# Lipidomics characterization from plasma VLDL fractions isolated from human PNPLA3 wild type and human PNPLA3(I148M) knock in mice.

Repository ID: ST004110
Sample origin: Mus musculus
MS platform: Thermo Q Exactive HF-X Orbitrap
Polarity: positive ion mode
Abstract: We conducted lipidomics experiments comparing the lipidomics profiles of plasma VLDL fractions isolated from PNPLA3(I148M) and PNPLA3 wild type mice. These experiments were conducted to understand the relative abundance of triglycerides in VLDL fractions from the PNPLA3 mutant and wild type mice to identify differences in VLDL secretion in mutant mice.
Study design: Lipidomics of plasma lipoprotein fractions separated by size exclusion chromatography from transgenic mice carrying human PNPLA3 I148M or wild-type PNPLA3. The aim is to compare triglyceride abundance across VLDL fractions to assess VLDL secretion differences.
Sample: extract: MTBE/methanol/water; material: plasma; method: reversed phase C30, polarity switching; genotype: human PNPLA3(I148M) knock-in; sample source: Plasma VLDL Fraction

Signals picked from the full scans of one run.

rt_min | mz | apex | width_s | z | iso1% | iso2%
11.65 | 295.224 | 1.2e5 | 231 | - | - | -
11.65 | 246.120 | 1.1e5 | 13 | - | - | -
11.65 | 267.193 | 1.1e5 | 64 | - | - | -
11.67 | 231.159 | 1.4e5 | 192 | - | - | -
11.68 | 405.125 | 1.6e5 | 168 | - | - | -
11.68 | 476.307 | 1.2e5 | 251 | - | - | -
11.68 | 333.240 | 1.1e5 | 80 | - | - | -
11.70 | 487.361 | 1.3e5 | 126 | - | - | -
11.70 | 517.257 | 1.1e5 | 34 | - | - | -
11.70 | 508.582 | 1.1e5 | 9 | - | - | -
11.70 | 328.285 | 9.8e4 | 27 | - | - | -
11.72 | 265.177 | 9.7e4 | 23 | - | - | -
11.74 | 266.148 | 1.1e5 | 76 | - | - | -
11.75 | 227.100 | 1.1e5 | 50 | - | - | -
11.75 | 271.176 | 1.0e5 | 63 | - | - | -
11.75 | 215.175 | 9.4e4 | 51 | - | - | -
11.77 | 689.524 | 1.0e5 | 30 | - | - | -
11.78 | 340.332 | 1.1e5 | 34 | - | - | -
11.80 | 308.243 | 1.4e5 | 285 | - | - | -
11.83 | 345.188 | 1.3e5 | 252 | - | - | -
11.84 | 243.156 | 2.2e5 | 183 | - | - | -
11.84 | 293.209 | 9.9e4 | 245 | - | - | -
11.86 | 213.098 | 1.6e5 | 314 | - | - | -
11.86 | 309.167 | 9.9e4 | 34 | - | - | -
11.87 | 283.213 | 1.2e5 | 217 | - | - | -
11.87 | 533.541 | 1.0e5 | 59 | - | - | -
11.89 | 230.175 | 1.1e5 | 130 | - | - | -
11.89 | 239.080 | 1.1e5 | 46 | - | - | -
11.89 | 321.264 | 1.0e5 | 15 | - | - | -
11.89 | 478.482 | 9.4e4 | 8 | - | - | -
11.90 | 268.102 | 1.1e5 | 70 | - | - | -
11.92 | 277.202 | 1.1e5 | 49 | - | - | -
11.92 | 331.209 | 1.0e5 | 5 | - | - | -
11.92 | 229.191 | 9.5e4 | 9 | - | - | -
11.93 | 756.554 | 1.8e5 | 11 | - | - | -
11.93 | 255.218 | 1.6e5 | 204 | - | - | -
11.93 | 429.319 | 1.2e5 | 61 | - | - | -
11.93 | 295.249 | 9.9e4 | 55 | - | - | -
11.93 | 250.130 | 9.6e4 | 4 | - | - | -
11.95 | 209.165 | 1.2e5 | 166 | - | - | -
11.95 | 278.160 | 1.1e5 | 16 | - | - | -
11.95 | 294.939 | 1.0e5 | 68 | - | - | -
11.96 | 224.953 | 1.3e5 | 14 | - | - | -
11.96 | 293.172 | 1.3e5 | 257 | - | - | -
11.96 | 432.238 | 1.1e5 | 25 | - | - | -
11.96 | 520.333 | 9.5e4 | 24 | - | - | -
11.98 | 496.385 | 1.3e5 | 272 | - | - | -
11.98 | 240.190 | 1.2e5 | 53 | - | - | -
11.99 | 248.135 | 1.4e5 | 329 | - | - | -
11.99 | 270.156 | 1.0e5 | 48 | - | - | -
11.99 | 365.192 | 1.0e5 | 29 | - | - | -
12.00 | 847.606 | 1.2e5 | 6 | - | - | -
12.02 | 787.710 | 1.6e5 | 24 | - | - | -
12.02 | 203.150 | 1.3e5 | 98 | - | - | -
12.02 | 563.534 | 1.2e5 | 52 | - | - | -
12.03 | 758.678 | 3.0e5 | 24 | - | - | -
12.03 | 226.951 | 2.3e5 | 18 | - | - | -
12.03 | 288.218 | 1.1e5 | 11 | - | - | -
12.03 | 266.223 | 1.0e5 | 5 | - | - | -
12.03 | 337.138 | 9.6e4 | 103 | - | - | -
12.05 | 700.636 | 2.7e5 | 29 | - | - | -
12.05 | 267.218 | 2.1e5 | 132 | - | - | -
12.05 | 309.130 | 1.2e5 | 113 | - | - | -
12.05 | 327.202 | 1.2e5 | 14 | - | - | -
12.05 | 546.286 | 9.6e4 | 3 | - | - | -
12.06 | 508.582 | 3.9e5 | 7 | 1 | 35 | -
12.06 | 201.160 | 1.5e5 | 118 | - | - | -
12.06 | 266.197 | 1.3e5 | 166 | - | - | -
12.06 | 343.224 | 1.1e5 | 63 | - | - | -
12.06 | 535.503 | 1.1e5 | 42 | - | - | -
12.06 | 319.034 | 9.9e4 | 8 | - | - | -
12.06 | 407.335 | 9.6e4 | 11 | - | - | -
12.08 | 800.726 | 2.0e5 | 27 | - | - | -
12.08 | 224.150 | 1.5e5 | 305 | - | - | -
12.08 | 421.352 | 1.3e5 | 85 | - | - | -
12.08 | 339.214 | 1.3e5 | 245 | - | - | -
12.08 | 429.319 | 1.2e5 | 12 | - | - | -
12.08 | 338.217 | 1.1e5 | 76 | - | - | -
12.08 | 217.120 | 9.4e4 | 4 | - | - | -
12.09 | 577.567 | 1.4e5 | 70 | - | - | -
12.09 | 381.340 | 1.3e5 | 156 | - | - | -
12.09 | 724.704 | 1.1e5 | 5 | - | - | -
12.09 | 212.176 | 1.1e5 | 11 | - | - | -
12.09 | 240.171 | 1.0e5 | 13 | - | - | -
12.09 | 207.149 | 9.8e4 | 35 | - | - | -
12.11 | 705.590 | 3.9e5 | 29 | - | - | -
12.11 | 679.635 | 1.1e5 | 6 | - | - | -
12.12 | 295.224 | 1.2e5 | 6 | - | - | -
12.12 | 307.249 | 1.1e5 | 126 | - | - | -
12.12 | 335.255 | 1.1e5 | 85 | - | - | -
12.12 | 689.525 | 1.0e5 | 12 | - | - | -
12.14 | 297.122 | 1.7e5 | 156 | - | - | -
12.15 | 384.326 | 1.6e5 | 15 | - | - | -
12.15 | 331.209 | 1.1e5 | 8 | - | - | -
12.17 | 755.677 | 2.7e5 | 29 | - | - | -
12.17 | 706.594 | 1.8e5 | 34 | - | - | -
12.17 | 333.240 | 1.4e5 | 12 | - | - | -
12.18 | 815.716 | 1.9e5 | 29 | - | - | -
12.18 | 235.155 | 1.9e5 | 230 | - | - | -
12.18 | 725.724 | 1.6e5 | 14 | - | - | -
12.18 | 249.171 | 1.5e5 | 207 | - | - | -
12.18 | 674.620 | 1.4e5 | 7 | - | - | -
12.18 | 220.935 | 1.3e5 | 46 | - | - | -
12.20 | 547.400 | 1.8e5 | 5 | - | - | -
12.20 | 210.160 | 1.3e5 | 165 | - | - | -
12.21 | 755.557 | 4.0e5 | 7 | - | - | -
12.21 | 556.531 | 3.4e5 | 11 | - | - | -
12.21 | 744.701 | 3.1e5 | 21 | - | - | -
12.21 | 546.488 | 2.2e5 | 9 | - | - | -
12.21 | 647.646 | 2.1e5 | 19 | - | - | -
12.21 | 224.950 | 1.8e5 | 7 | - | - | -
12.21 | 229.166 | 1.7e5 | 99 | - | - | -
12.21 | 231.120 | 1.6e5 | 208 | - | - | -
12.21 | 241.070 | 1.5e5 | 30 | - | - | -
12.21 | 251.223 | 1.5e5 | 26 | - | - | -
12.21 | 318.300 | 1.4e5 | 11 | - | - | -
12.21 | 323.219 | 1.3e5 | 178 | - | - | -
12.21 | 305.157 | 1.0e5 | 9 | - | - | -
12.21 | 406.293 | 9.6e4 | 6 | - | - | -
12.23 | 409.313 | 3.7e5 | 11 | - | - | -
12.23 | 283.080 | 3.5e5 | 12 | - | - | -
12.23 | 265.091 | 3.5e5 | 7 | - | - | -
12.23 | 237.096 | 3.2e5 | 11 | - | - | -
12.23 | 828.552 | 3.1e5 | 9 | 1 | 70 | -
12.23 | 353.155 | 3.0e5 | 14 | - | - | -
12.23 | 281.122 | 2.7e5 | 15 | - | - | -
12.23 | 268.102 | 2.4e5 | 8 | - | - | -
12.23 | 219.145 | 2.3e5 | 220 | - | - | -
12.23 | 423.345 | 2.2e5 | 16 | - | - | -
12.23 | 226.099 | 2.0e5 | 21 | - | - | -
12.23 | 276.107 | 1.8e5 | 19 | - | - | -
12.23 | 266.147 | 1.8e5 | 18 | - | - | -
12.23 | 750.723 | 1.6e5 | 25 | - | - | -
12.23 | 550.539 | 1.6e5 | 43 | - | - | -
12.23 | 279.181 | 1.5e5 | 289 | - | - | -
12.23 | 240.108 | 1.3e5 | 10 | - | - | -
12.23 | 295.213 | 1.3e5 | 64 | - | - | -
12.23 | 201.638 | 1.2e5 | 4 | - | - | -
12.23 | 215.175 | 1.1e5 | 7 | - | - | -
12.24 | 388.800 | 3.6e5 | 8 | 2 | 59 | -
12.24 | 339.139 | 3.2e5 | 12 | - | - | -
12.24 | 757.621 | 3.1e5 | 4 | 2 | 106 | -
12.24 | 477.478 | 3.0e5 | 211 | - | - | -
12.24 | 331.112 | 2.4e5 | 275 | - | - | -
12.24 | 336.326 | 2.1e5 | 25 | - | - | -
12.24 | 567.492 | 1.9e5 | 52 | - | - | -
12.24 | 227.100 | 1.8e5 | 22 | - | - | -
12.24 | 723.708 | 1.7e5 | 24 | - | - | -
12.24 | 202.138 | 1.7e5 | 251 | - | - | -
12.24 | 257.136 | 1.6e5 | 161 | - | - | -
12.24 | 226.130 | 1.5e5 | 121 | - | - | -
12.24 | 512.301 | 1.5e5 | 78 | - | - | -
12.24 | 999.288 | 1.4e5 | 7 | - | - | -
12.24 | 245.136 | 1.4e5 | 34 | - | - | -
12.24 | 255.145 | 1.3e5 | 166 | - | - | -
12.24 | 302.234 | 1.2e5 | 351 | - | - | -
12.24 | 280.097 | 1.1e5 | 37 | - | - | -
12.25 | 360.323 | 4.3e5 | 6 | - | - | -
12.25 | 251.111 | 4.3e5 | 13 | - | - | -
12.25 | 684.612 | 3.5e5 | 36 | - | - | -
12.25 | 393.422 | 2.9e5 | 6 | - | - | -
12.25 | 381.149 | 2.4e5 | 8 | - | - | -
12.25 | 375.389 | 2.1e5 | 5 | - | - | -
12.25 | 281.172 | 1.8e5 | 39 | - | - | -
12.25 | 577.567 | 1.8e5 | 60 | - | - | -
12.25 | 707.644 | 1.6e5 | 10 | - | - | -
12.25 | 293.172 | 1.5e5 | 36 | - | - | -
12.25 | 337.160 | 1.4e5 | 11 | - | - | -
12.25 | 595.523 | 1.4e5 | 6 | - | - | -
12.25 | 291.254 | 1.3e5 | 63 | - | - | -
12.27 | 549.536 | 3.5e5 | 60 | - | - | -
12.27 | 279.106 | 2.9e5 | 10 | - | - | -
12.27 | 392.314 | 2.8e5 | 14 | - | - | -
12.27 | 669.621 | 2.1e5 | 26 | - | - | -
12.27 | 668.666 | 1.9e5 | 14 | - | - | -
12.27 | 252.145 | 1.8e5 | 56 | - | - | -
12.27 | 282.117 | 1.8e5 | 8 | - | - | -
12.27 | 749.725 | 1.8e5 | 19 | - | - | -
12.27 | 211.169 | 1.7e5 | 8 | - | - | -
12.27 | 209.165 | 1.5e5 | 58 | - | - | -
12.27 | 251.125 | 1.4e5 | 56 | - | - | -
12.27 | 259.152 | 1.2e5 | 15 | - | - | -
12.27 | 313.162 | 1.2e5 | 97 | - | - | -
12.27 | 506.513 | 1.1e5 | 14 | - | - | -
12.27 | 749.633 | 1.1e5 | 4 | - | - | -
12.29 | 275.123 | 2.6e5 | 52 | - | - | -
12.29 | 224.954 | 2.1e5 | 8 | - | - | -
12.29 | 663.640 | 1.8e5 | 29 | - | - | -
12.29 | 313.198 | 1.7e5 | 256 | - | - | -
12.29 | 293.197 | 1.2e5 | 16 | - | - | -
12.29 | 225.161 | 1.1e5 | 7 | - | - | -
12.29 | 235.118 | 1.1e5 | 16 | - | - | -
12.30 | 517.257 | 2.4e5 | 19 | - | - | -
12.30 | 839.793 | 1.9e5 | 15 | - | - | -
12.30 | 214.050 | 1.8e5 | 28 | - | - | -
12.30 | 211.093 | 1.7e5 | 154 | - | - | -
12.30 | 268.140 | 1.7e5 | 464 | - | - | -
12.30 | 323.145 | 1.6e5 | 49 | - | - | -
12.30 | 756.681 | 1.5e5 | 28 | - | - | -
12.30 | 207.085 | 1.4e5 | 290 | - | - | -
12.30 | 822.600 | 1.3e5 | 5 | - | - | -
12.30 | 761.690 | 1.2e5 | 12 | - | - | -
12.31 | 290.234 | 2.1e5 | 33 | - | - | -
12.31 | 430.364 | 1.8e5 | 16 | - | - | -
12.31 | 551.241 | 1.8e5 | 19 | - | - | -
12.31 | 244.140 | 1.6e5 | 184 | - | - | -
12.31 | 201.160 | 1.6e5 | 57 | - | - | -
12.31 | 293.270 | 1.4e5 | 141 | - | - | -
12.31 | 535.502 | 1.4e5 | 49 | - | - | -
12.31 | 313.117 | 1.4e5 | 42 | - | - | -
12.31 | 265.127 | 1.3e5 | 6 | - | - | -
12.31 | 311.256 | 1.2e5 | 246 | - | - | -
12.33 | 769.692 | 4.1e5 | 30 | - | - | -
12.33 | 709.692 | 3.8e5 | 23 | 1 | 46 | -
12.33 | 346.333 | 2.1e5 | 6 | - | - | -
12.33 | 741.554 | 1.8e5 | 5 | - | - | -
12.33 | 409.255 | 1.6e5 | 18 | - | - | -
12.33 | 297.167 | 1.5e5 | 105 | - | - | -
12.33 | 225.065 | 1.5e5 | 10 | - | - | -
12.33 | 203.150 | 1.1e5 | 39 | - | - | -
12.34 | 875.756 | 2.0e5 | 8 | - | - | -
12.34 | 321.240 | 1.2e5 | 32 | - | - | -
12.36 | 814.715 | 2.9e5 | 20 | - | - | -
12.36 | 798.720 | 2.8e5 | 29 | 1 | 67 | -
12.36 | 771.695 | 2.7e5 | 19 | - | - | -
12.36 | 221.176 | 1.7e5 | 175 | - | - | -
12.36 | 265.202 | 1.6e5 | 105 | - | - | -
12.36 | 329.029 | 1.4e5 | 48 | - | - | -
12.38 | 680.579 | 3.0e5 | 16 | - | - | -
12.38 | 522.508 | 2.8e5 | 241 | - | - | -
12.38 | 786.525 | 2.4e5 | 8 | 1 | 46 | -
12.38 | 786.683 | 2.3e5 | 10 | - | - | -
12.38 | 725.688 | 2.3e5 | 15 | - | - | -
12.38 | 443.183 | 2.2e5 | 25 | - | - | -
12.38 | 740.602 | 1.7e5 | 13 | - | - | -
12.38 | 323.182 | 1.5e5 | 198 | - | - | -
12.38 | 204.159 | 1.4e5 | 358 | - | - | -
12.38 | 353.936 | 1.3e5 | 3 | - | - | -
12.38 | 344.047 | 1.2e5 | 45 | - | - | -
12.38 | 333.240 | 1.1e5 | 47 | - | - | -
12.38 | 270.156 | 1.1e5 | 23 | - | - | -
12.39 | 210.160 | 1.4e5 | 45 | - | - | -
12.39 | 293.209 | 1.3e5 | 22 | - | - | -
12.39 | 343.224 | 1.1e5 | 21 | - | - | -
12.39 | 294.228 | 1.0e5 | 6 | - | - | -
12.41 | 291.254 | 1.2e5 | 46 | - | - | -
12.41 | 207.149 | 1.1e5 | 9 | - | - | -
12.41 | 733.554 | 1.1e5 | 6 | - | - | -
12.42 | 610.184 | 3.4e5 | 11 | 1 | 55 | 42
12.42 | 215.175 | 1.2e5 | 12 | - | - | -
12.42 | 407.335 | 1.0e5 | 15 | - | - | -
12.44 | 739.596 | 3.8e5 | 11 | - | - | -
12.45 | 307.249 | 1.3e5 | 25 | - | - | -
12.45 | 287.147 | 1.3e5 | 283 | - | - | -
12.45 | 249.146 | 1.0e5 | 16 | - | - | -
12.46 | 764.520 | 2.1e5 | 7 | - | - | -
12.46 | 231.135 | 1.3e5 | 23 | - | - | -
12.46 | 331.031 | 1.2e5 | 26 | - | - | -
12.46 | 393.337 | 1.1e5 | 23 | - | - | -
12.48 | 294.939 | 9.8e4 | 23 | - | - | -
12.49 | 356.909 | 1.0e5 | 26 | - | - | -
12.51 | 255.106 | 3.8e5 | 43 | - | - | -
12.51 | 432.238 | 9.4e4 | 8 | - | - | -
12.53 | 408.332 | 1.5e5 | 39 | - | - | -
12.53 | 214.180 | 1.2e5 | 43 | - | - | -
12.53 | 254.169 | 9.5e4 | 7 | - | - | -
12.54 | 220.935 | 1.3e5 | 16 | - | - | -
12.54 | 271.188 | 1.0e5 | 6 | - | - | -
12.56 | 272.185 | 1.0e5 | 18 | - | - | -
12.56 | 281.234 | 1.0e5 | 14 | - | - | -
12.57 | 804.553 | 1.3e5 | 10 | - | - | -
12.57 | 476.307 | 1.1e5 | 28 | - | - | -
12.57 | 218.108 | 9.7e4 | 27 | - | - | -
12.59 | 263.125 | 2.2e5 | 371 | - | - | -
12.59 | 288.922 | 2.0e5 | 40 | - | - | -
12.60 | 297.203 | 1.4e5 | 237 | - | - | -
12.60 | 294.228 | 1.0e5 | 14 | - | - | -
12.60 | 216.159 | 1.0e5 | 28 | - | - | -
12.62 | 405.125 | 1.4e5 | 40 | - | - | -
12.63 | 859.761 | 9.4e4 | 12 | - | - | -
12.64 | 215.079 | 2.2e5 | 357 | - | - | -
12.64 | 360.323 | 1.0e5 | 9 | - | - | -
12.64 | 222.135 | 9.8e4 | 27 | - | - | -
12.64 | 235.192 | 9.4e4 | 15 | - | - | -
12.66 | 232.154 | 1.8e5 | 53 | - | - | -
12.69 | 225.196 | 1.1e5 | 17 | - | - | -
12.72 | 679.635 | 1.1e5 | 15 | - | - | -
12.73 | 309.167 | 1.1e5 | 28 | - | - | -
12.73 | 242.161 | 9.5e4 | 10 | - | - | -
12.73 | 296.171 | 9.4e4 | 6 | - | - | -
12.75 | 306.031 | 9.9e4 | 28 | - | - | -
12.76 | 337.138 | 1.1e5 | 23 | - | - | -
12.79 | 248.135 | 1.4e5 | 46 | - | - | -
12.79 | 364.306 | 1.1e5 | 26 | - | - | -
12.81 | 270.156 | 1.2e5 | 4 | - | - | -
12.81 | 205.075 | 1.1e5 | 24 | - | - | -
12.81 | 262.238 | 1.1e5 | 13 | - | - | -
12.81 | 220.935 | 1.0e5 | 18 | - | - | -
12.81 | 271.188 | 9.4e4 | 10 | - | - | -
12.82 | 780.552 | 3.1e5 | 10 | 1 | 55 | -
12.82 | 425.366 | 1.6e5 | 46 | - | - | -
12.82 | 381.150 | 1.0e5 | 27 | - | - | -
12.82 | 250.130 | 9.8e4 | 10 | - | - | -
12.84 | 651.567 | 2.6e5 | 20 | 1 | 51 | -
12.84 | 235.130 | 2.1e5 | 417 | - | - | -
12.84 | 248.124 | 1.4e5 | 115 | - | - | -
12.84 | 283.187 | 1.3e5 | 248 | - | - | -
12.84 | 229.105 | 1.3e5 | 28 | - | - | -
12.84 | 747.566 | 1.2e5 | 17 | - | - | -
12.84 | 267.193 | 1.2e5 | 35 | - | - | -
12.84 | 487.361 | 1.2e5 | 16 | - | - | -
12.85 | 466.405 | 2.2e5 | 29 | - | - | -
12.85 | 224.176 | 2.0e5 | 333 | - | - | -
12.85 | 476.307 | 1.1e5 | 9 | - | - | -
12.85 | 268.102 | 1.1e5 | 33 | - | - | -
12.87 | 496.385 | 1.3e5 | 45 | - | - | -
12.87 | 204.124 | 1.1e5 | 30 | - | - | -
12.87 | 294.228 | 1.0e5 | 13 | - | - | -
12.88 | 294.939 | 1.2e5 | 6 | - | - | -
12.89 | 700.640 | 1.2e5 | 18 | - | - | -
12.89 | 211.144 | 1.1e5 | 5 | - | - | -
12.91 | 457.277 | 1.8e5 | 42 | - | - | -
12.92 | 533.541 | 1.5e5 | 68 | - | - | -
12.92 | 455.377 | 1.5e5 | 48 | - | - | -
12.92 | 722.501 | 1.3e5 | 14 | - | - | -
12.92 | 429.319 | 1.2e5 | 38 | - | - | -
12.92 | 364.306 | 1.1e5 | 5 | - | - | -
12.92 | 270.156 | 9.7e4 | 6 | - | - | -
12.94 | 792.543 | 3.2e5 | 18 | - | - | -
12.94 | 261.196 | 1.0e5 | 6 | - | - | -
12.95 | 708.512 | 3.7e5 | 16 | 1 | 67 | -
12.95 | 701.410 | 2.5e5 | 28 | - | - | -
12.95 | 733.507 | 2.4e5 | 26 | - | - | -
12.95 | 722.530 | 2.1e5 | 20 | - | - | -
12.95 | 834.574 | 1.9e5 | 16 | - | - | -
12.95 | 717.614 | 1.3e5 | 11 | - | - | -
12.95 | 563.534 | 1.1e5 | 23 | - | - | -
12.95 | 331.031 | 1.1e5 | 10 | - | - | -
12.97 | 776.548 | 2.9e5 | 20 | 1 | 63 | -
12.97 | 737.510 | 2.2e5 | 19 | - | - | -
12.97 | 819.554 | 2.0e5 | 17 | 1 | 65 | -
12.97 | 214.050 | 1.3e5 | 13 | - | - | -
12.97 | 231.135 | 1.3e5 | 11 | - | - | -
12.97 | 218.108 | 1.1e5 | 6 | - | - | -
12.97 | 335.255 | 9.6e4 | 38 | - | - | -
12.98 | 699.640 | 1.9e5 | 15 | - | - | -
12.98 | 369.298 | 1.7e5 | 43 | - | - | -
12.98 | 240.181 | 1.3e5 | 14 | - | - | -
12.98 | 256.087 | 1.0e5 | 6 | - | - | -
12.98 | 306.031 | 9.9e4 | 6 | - | - | -
13.00 | 350.298 | 1.8e5 | 51 | - | - | -
13.00 | 257.172 | 1.7e5 | 53 | - | - | -
13.00 | 702.413 | 1.3e5 | 11 | - | - | -
13.00 | 356.909 | 1.2e5 | 13 | - | - | -
13.00 | 242.161 | 9.8e4 | 14 | - | - | -
13.01 | 331.209 | 9.5e4 | 11 | - | - | -
13.03 | 736.507 | 3.8e5 | 19 | - | - | -
13.03 | 833.570 | 3.2e5 | 18 | - | - | -
13.03 | 277.069 | 1.8e5 | 45 | - | - | -
13.03 | 653.570 | 1.4e5 | 4 | - | - | -
13.03 | 453.398 | 1.3e5 | 49 | - | - | -
13.03 | 392.288 | 9.9e4 | 7 | - | - | -
13.03 | 409.372 | 9.4e4 | 7 | - | - | -
13.04 | 295.213 | 1.3e5 | 11 | - | - | -
13.04 | 275.277 | 1.3e5 | 16 | - | - | -
13.04 | 550.539 | 1.2e5 | 8 | - | - | -
13.04 | 265.177 | 1.2e5 | 4 | - | - | -
13.06 | 506.513 | 1.1e5 | 23 | - | - | -
13.07 | 337.138 | 1.5e5 | 14 | - | - | -
13.07 | 293.172 | 1.5e5 | 15 | - | - | -
13.07 | 251.125 | 1.5e5 | 42 | - | - | -
13.07 | 337.234 | 1.5e5 | 111 | - | - | -
13.07 | 338.217 | 1.3e5 | 44 | - | - | -
13.07 | 224.950 | 1.3e5 | 14 | - | - | -
13.07 | 295.249 | 1.2e5 | 43 | - | - | -
13.09 | 802.498 | 3.3e5 | 18 | - | - | -
13.09 | 311.183 | 2.2e5 | 174 | - | - | -
13.09 | 263.187 | 1.0e5 | 6 | - | - | -
13.10 | 689.643 | 1.8e5 | 10 | - | - | -
13.10 | 309.167 | 1.2e5 | 12 | - | - | -
13.11 | 837.592 | 4.3e5 | 24 | 1 | 59 | -
13.11 | 224.953 | 2.9e5 | 4 | - | - | -
13.11 | 721.508 | 2.6e5 | 28 | - | - | -
13.11 | 325.198 | 2.6e5 | 13 | - | - | -
13.11 | 743.677 | 2.5e5 | 15 | - | - | -
13.11 | 666.463 | 1.9e5 | 19 | - | - | -
13.11 | 269.197 | 1.7e5 | 120 | - | - | -
13.11 | 721.621 | 1.5e5 | 19 | - | - | -
13.11 | 239.080 | 1.4e5 | 48 | - | - | -
13.11 | 231.159 | 1.4e5 | 88 | - | - | -
13.11 | 323.219 | 1.3e5 | 49 | - | - | -
13.11 | 476.306 | 1.2e5 | 7 | - | - | -
13.13 | 293.270 | 1.4e5 | 45 | - | - | -
13.14 | 265.091 | 2.2e5 | 8 | - | - | -
13.14 | 726.612 | 2.2e5 | 18 | - | - | -
13.14 | 814.716 | 2.2e5 | 12 | - | - | -
13.14 | 339.177 | 2.2e5 | 50 | - | - | -
13.14 | 665.600 | 2.0e5 | 23 | - | - | -
13.14 | 255.145 | 1.5e5 | 25 | - | - | -
13.14 | 912.581 | 1.4e5 | 8 | - | - | -
